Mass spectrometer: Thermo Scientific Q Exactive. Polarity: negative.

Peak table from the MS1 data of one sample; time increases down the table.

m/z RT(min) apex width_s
453.203 2.82 4.5e5 4
390.548 2.82 4.4e5 4
371.281 2.82 3.7e5 5
451.305 2.82 3.6e5 6
172.958 2.82 2.3e5 6
199.134 2.82 2.3e5 6
407.257 2.82 2.2e5 3
201.113 2.82 1.9e5 4
377.282 2.82 1.5e5 3
611.525 2.82 1.5e5 4
286.603 2.82 1.3e5 4
432.304 2.82 9.4e5 5
495.120 2.82 5.8e5 4
183.066 2.82 5.6e5 12
493.122 2.82 5.2e5 4
461.347 2.82 4.6e5 5
329.190 2.82 4.3e5 4
122.033 2.82 3.3e5 12
503.207 2.82 3.2e5 5
459.369 2.82 2.4e5 4
771.505 2.82 1.9e5 4
133.066 2.82 1.7e5 2
344.157 2.82 1.7e5 3
299.044 2.82 1.4e5 6
289.121 2.82 1.4e5 14
198.113 2.82 1.4e5 3
230.996 2.82 1.3e5 8
449.174 2.83 5.9e5 5
457.186 2.83 2.3e5 2
225.007 2.83 2.0e5 3
803.494 2.83 1.7e5 2
549.079 2.83 1.7e5 4
547.081 2.83 1.7e5 3
260.034 2.83 1.4e5 5
279.123 2.83 9.0e5 5
743.472 2.83 3.7e5 4
459.202 2.83 2.7e5 5
85.029 2.83 2.5e5 11
315.057 2.83 2.2e5 3
145.050 2.83 2.2e5 3
239.129 2.83 2.1e5 6
470.729 2.83 1.3e5 2
120.016 2.83 1.2e5 10
228.205 2.83 1.2e5 6
457.227 2.83 1.2e5 2
349.167 2.83 1.1e5 2
265.075 2.84 6.6e5 33
135.971 2.84 3.8e5 24
363.265 2.84 3.3e5 6
453.221 2.84 2.7e5 3
519.202 2.84 2.1e5 6
315.254 2.84 1.9e5 10
473.548 2.84 1.8e5 5
359.207 2.84 1.6e5 2
149.060 2.84 1.3e5 7
119.976 2.84 1.1e5 6
347.244 2.84 1.1e5 4
333.228 2.84 3.9e5 5
447.062 2.84 3.1e5 12
455.220 2.84 2.5e5 3
178.844 2.84 2.3e5 6
446.189 2.84 2.2e5 4
472.887 2.84 2.1e5 4
496.124 2.84 1.9e5 2
455.316 2.84 1.7e5 2
327.181 2.84 1.7e5 9
375.042 2.84 1.5e5 7
79.957 2.84 1.5e5 4
132.045 2.84 1.4e5 1
254.882 2.84 1.4e5 2
387.238 2.84 1.4e5 7
137.986 2.84 1.3e5 10
299.201 2.84 1.3e5 12
476.191 2.84 1.3e5 3
461.118 2.84 1.2e5 3
213.077 2.84 1.2e5 11
488.247 2.85 7.6e5 6
403.269 2.85 4.6e5 5
175.024 2.85 4.4e5 6
478.226 2.85 3.8e5 6
215.015 2.85 2.2e5 10
494.126 2.85 1.7e5 5
283.155 2.85 1.6e5 8
118.030 2.85 1.6e5 5
285.207 2.85 1.5e5 5
327.254 2.85 1.5e5 4
431.315 2.85 1.4e5 3
570.170 2.85 1.3e5 3
462.352 2.85 1.1e5 4
217.012 2.85 1.1e5 13
313.119 2.85 4.8e5 6
468.159 2.85 3.0e5 9
467.103 2.85 1.6e5 4
568.173 2.85 1.4e5 3
269.933 2.85 1.3e5 3
379.250 2.85 1.1e5 9
248.080 2.85 1.1e5 2
96.009 2.85 1.1e5 10
264.625 2.86 3.8e5 6
533.218 2.86 3.2e5 5
299.259 2.86 2.0e5 4
465.104 2.86 1.8e5 3
113.024 2.86 1.7e5 5
215.165 2.86 1.3e5 5
421.259 2.86 1.3e5 5
542.315 2.86 1.2e5 3
174.059 2.86 2.7e5 5
505.187 2.86 2.5e5 5
116.050 2.86 2.0e5 3
577.374 2.86 2.0e5 10
351.147 2.86 2.0e5 6
373.296 2.86 1.8e5 4
365.196 2.86 1.6e5 15
530.259 2.86 1.5e5 5
202.051 2.86 1.3e5 4
409.272 2.86 1.2e5 2
429.285 2.86 1.2e5 4
263.129 2.86 1.1e5 8
436.292 2.86 1.1e5 3
264.631 2.87 3.8e5 6
448.216 2.87 3.4e5 7
227.129 2.87 2.5e5 7
180.842 2.87 2.3e5 6
264.073 2.87 2.1e5 4
112.985 2.87 1.4e5 10
86.025 2.87 1.4e5 167
385.178 2.87 1.1e5 5
162.056 2.87 3.6e5 5
331.191 2.87 2.5e5 7
305.248 2.87 2.2e5 11
445.317 2.87 1.8e5 6
193.123 2.87 1.7e5 9
99.045 2.87 1.7e5 15
88.012 2.87 1.5e5 9
131.071 2.87 1.4e5 9
330.252 2.87 1.4e5 11
373.045 2.88 7.7e5 6
140.919 2.88 2.6e5 6
492.279 2.88 2.4e5 5
136.040 2.88 2.1e5 7
113.061 2.88 1.7e5 8
926.471 2.88 1.5e5 3
221.104 2.88 1.4e5 9
534.220 2.88 1.4e5 4
155.071 2.88 1.3e5 11
503.338 2.88 1.1e5 7
313.238 2.88 6.3e5 6
490.263 2.88 5.0e5 8
462.232 2.88 3.9e5 8
100.004 2.88 2.9e5 18
185.118 2.88 2.1e5 7
281.139 2.88 1.3e5 9
313.129 2.88 1.2e5 4
483.168 2.88 1.2e5 4
460.216 2.89 4.7e5 7
173.118 2.89 1.3e5 6
241.108 2.89 1.3e5 14
309.280 2.89 1.2e5 8
464.247 2.89 2.9e5 8
151.040 2.89 2.5e5 15
253.217 2.89 1.9e5 9
209.118 2.89 1.5e5 9
512.638 2.89 1.3e5 5
141.092 2.89 1.2e5 8
149.009 2.90 4.9e5 5
351.218 2.90 3.5e5 15
142.917 2.90 2.6e5 7
226.061 2.90 2.1e5 5
169.087 2.90 1.7e5 10
491.266 2.90 1.6e5 8
461.311 2.90 1.5e5 5
314.242 2.90 1.5e5 7
463.234 2.90 1.2e5 7
166.040 2.90 4.0e5 4
704.295 2.90 3.3e5 4
333.207 2.90 2.7e5 5
681.377 2.90 2.4e5 6
159.064 2.90 2.0e5 8
491.358 2.91 8.6e5 5
446.202 2.91 5.4e5 7
513.902 2.91 5.0e5 2
574.268 2.91 4.1e5 5
923.504 2.91 3.9e5 5
361.223 2.91 1.9e5 8
183.102 2.91 1.5e5 11
511.889 2.91 1.3e5 2
317.175 2.91 1.3e5 6
95.980 2.91 1.2e5 10
293.139 2.91 1.1e5 10
431.338 2.91 1.1e5 7
135.045 2.91 2.8e5 11
405.286 2.91 2.7e5 5
288.113 2.91 1.2e5 9
340.185 2.91 1.2e5 4
514.656 2.92 5.6e5 5
272.127 2.92 2.9e5 9
480.377 2.92 1.5e5 4
215.092 2.92 1.4e5 13
705.298 2.92 1.3e5 4
169.050 2.92 1.1e5 7
191.107 2.92 1.1e5 8
270.618 2.92 7.1e5 7
171.102 2.92 5.5e5 10
297.170 2.92 2.1e5 13
462.196 2.92 1.8e5 6
211.097 2.92 1.6e5 6
287.150 2.92 1.5e5 6
153.092 2.92 1.3e5 12
241.039 2.93 4.0e5 4
513.920 2.93 4.0e5 2
209.045 2.93 4.0e5 6
544.257 2.93 1.1e5 5
397.114 2.93 1.1e5 6
345.192 2.93 1.1e5 9
260.104 2.94 3.8e5 7
116.080 2.94 1.8e5 6
357.061 2.94 1.3e5 5
479.373 2.94 4.4e5 4
389.530 2.94 2.0e5 2
271.626 2.95 8.8e5 8
146.024 2.95 2.4e5 5
333.192 2.95 2.0e5 7
434.200 2.95 1.8e5 7
535.197 2.95 1.6e5 6
885.548 2.95 1.3e5 5
206.082 2.95 3.1e5 7
347.207 2.95 1.8e5 7
182.046 2.95 1.4e5 18
277.016 2.96 1.8e5 3
439.283 2.96 6.2e5 4
436.216 2.96 3.4e5 5
339.145 2.96 2.5e5 6
514.668 2.96 1.7e5 3
311.223 2.96 1.6e5 7
365.015 2.96 1.3e5 4
467.315 2.96 1.2e5 4
389.543 2.96 1.1e5 3
166.062 2.97 2.2e5 6
193.070 2.97 1.1e5 5
194.057 2.97 2.6e5 3
135.895 2.97 2.2e5 3
504.243 2.97 2.1e5 6
857.518 2.97 1.2e5 5
503.132 2.97 1.2e5 3
353.014 2.98 3.9e5 4
355.010 2.98 1.7e5 5
408.185 2.98 6.4e5 6
299.026 2.99 4.6e5 5
469.172 2.99 1.2e5 7
450.177 2.99 1.1e5 5
332.151 2.99 1.6e5 4
228.044 2.99 1.4e5 6
278.153 2.99 1.2e5 3
305.175 2.99 1.1e5 5
291.124 2.99 1.1e5 5
101.061 3.00 5.2e5 199
384.185 3.00 3.1e5 5
410.152 3.00 2.3e5 4
160.044 3.00 1.5e5 7
340.174 3.00 1.5e5 5
345.165 3.00 1.5e5 7
295.155 3.00 1.4e5 6
199.097 3.00 1.4e5 11
480.242 3.00 1.3e5 5
162.023 3.00 1.3e5 8
201.077 3.00 1.2e5 7
403.234 3.00 1.2e5 8
331.143 3.01 9.3e5 3
643.288 3.01 7.5e5 5
285.207 3.01 7.2e5 4
317.161 3.01 6.6e5 6
412.217 3.01 6.3e5 5
628.362 3.01 5.2e5 5
620.334 3.01 3.5e5 4
526.166 3.01 3.4e5 5
98.025 3.01 3.3e5 30
367.213 3.01 3.3e5 5
342.134 3.01 2.9e5 3
158.082 3.01 2.8e5 4
354.134 3.01 2.6e5 3
449.174 3.01 2.5e5 8
697.356 3.01 2.3e5 5
299.186 3.01 2.2e5 9
482.316 3.01 2.2e5 5
552.330 3.01 1.9e5 4
157.050 3.01 1.8e5 17
353.233 3.01 1.7e5 6
200.050 3.01 1.7e5 8
933.533 3.01 1.7e5 5
522.252 3.01 1.6e5 5
361.181 3.01 1.6e5 3
454.227 3.01 1.6e5 5
157.087 3.01 1.5e5 27
231.124 3.01 1.5e5 6
185.082 3.01 1.5e5 15
283.191 3.01 1.4e5 5
255.141 3.01 1.4e5 4
349.202 3.01 1.4e5 4
527.297 3.01 1.4e5 5
159.066 3.01 1.3e5 10
513.920 3.01 1.3e5 3
460.270 3.01 1.2e5 4
383.208 3.01 1.2e5 5
482.258 3.01 1.2e5 4
949.527 3.01 1.2e5 4
341.197 3.01 1.2e5 4
187.097 3.01 1.1e5 15
337.215 3.01 1.1e5 4
453.282 3.01 8.8e5 5
305.161 3.01 8.5e5 6
604.299 3.01 7.5e5 6
478.294 3.01 6.6e5 5
568.362 3.01 5.9e5 5
528.309 3.01 5.0e5 5
87.045 3.01 4.5e5 244
174.056 3.01 4.4e5 5
319.176 3.01 4.3e5 5
257.176 3.01 4.2e5 4
571.288 3.01 4.2e5 4
663.291 3.01 3.9e5 5
501.665 3.01 3.8e5 6
645.304 3.01 3.6e5 4
451.214 3.01 3.6e5 4
181.077 3.01 3.4e5 5
428.211 3.01 3.2e5 4
513.665 3.01 3.2e5 6
634.317 3.01 3.1e5 6
537.664 3.01 2.9e5 5
840.575 3.01 2.7e5 5
190.051 3.01 2.7e5 4
171.056 3.01 2.3e5 6
474.147 3.01 2.2e5 4
511.703 3.01 2.1e5 3
315.145 3.01 2.0e5 5
509.343 3.01 2.0e5 6
400.180 3.01 2.0e5 6
369.228 3.01 1.9e5 5
606.284 3.01 1.9e5 7
440.163 3.01 1.8e5 4
399.679 3.01 1.7e5 2
652.383 3.01 1.7e5 4
515.175 3.01 1.6e5 4
585.359 3.01 1.6e5 5
864.575 3.01 1.6e5 6
140.035 3.01 1.5e5 17
545.272 3.01 1.5e5 4
377.218 3.01 1.5e5 5
253.145 3.01 1.4e5 4
271.191 3.01 1.4e5 3
325.202 3.01 1.3e5 14
375.202 3.01 1.2e5 3
606.377 3.01 1.2e5 4
437.267 3.01 1.2e5 4
291.145 3.01 1.2e5 6
552.308 3.01 1.2e5 3
374.175 3.01 1.2e5 4
708.445 3.01 1.2e5 4
681.356 3.01 1.1e5 5
723.400 3.01 1.1e5 2
685.276 3.01 1.1e5 3
444.206 3.01 1.1e5 4
509.123 3.01 1.1e5 6
172.098 3.02 7.7e5 5
568.268 3.02 7.6e5 5
178.051 3.02 3.9e5 5
496.267 3.02 3.1e5 4
245.093 3.02 1.9e5 6
143.071 3.02 1.6e5 35
636.332 3.02 1.5e5 5
273.171 3.02 1.5e5 4
466.293 3.02 1.5e5 4
243.160 3.02 1.5e5 4
951.542 3.02 1.4e5 5
315.182 3.02 1.4e5 4
343.142 3.02 1.4e5 3
229.144 3.02 1.4e5 5
588.331 3.02 1.3e5 5
319.027 3.02 1.2e5 7
709.276 3.02 1.2e5 5
481.235 3.02 1.2e5 4
313.166 3.02 1.1e5 5
525.664 3.02 5.4e5 6
604.320 3.02 5.4e5 5
524.657 3.02 4.3e5 6
345.087 3.02 2.6e5 9
309.101 3.02 2.0e5 7
403.189 3.02 1.5e5 5
680.414 3.02 1.4e5 5
277.144 3.02 1.2e5 5
405.205 3.02 1.1e5 2
618.341 3.02 1.1e5 3
426.196 3.03 3.0e5 4
597.305 3.03 2.8e5 4
331.176 3.03 2.7e5 5
644.292 3.03 2.6e5 5
514.167 3.03 2.0e5 4
457.236 3.03 2.0e5 6
540.331 3.03 2.0e5 5
409.236 3.03 1.8e5 6
341.137 3.03 1.4e5 5
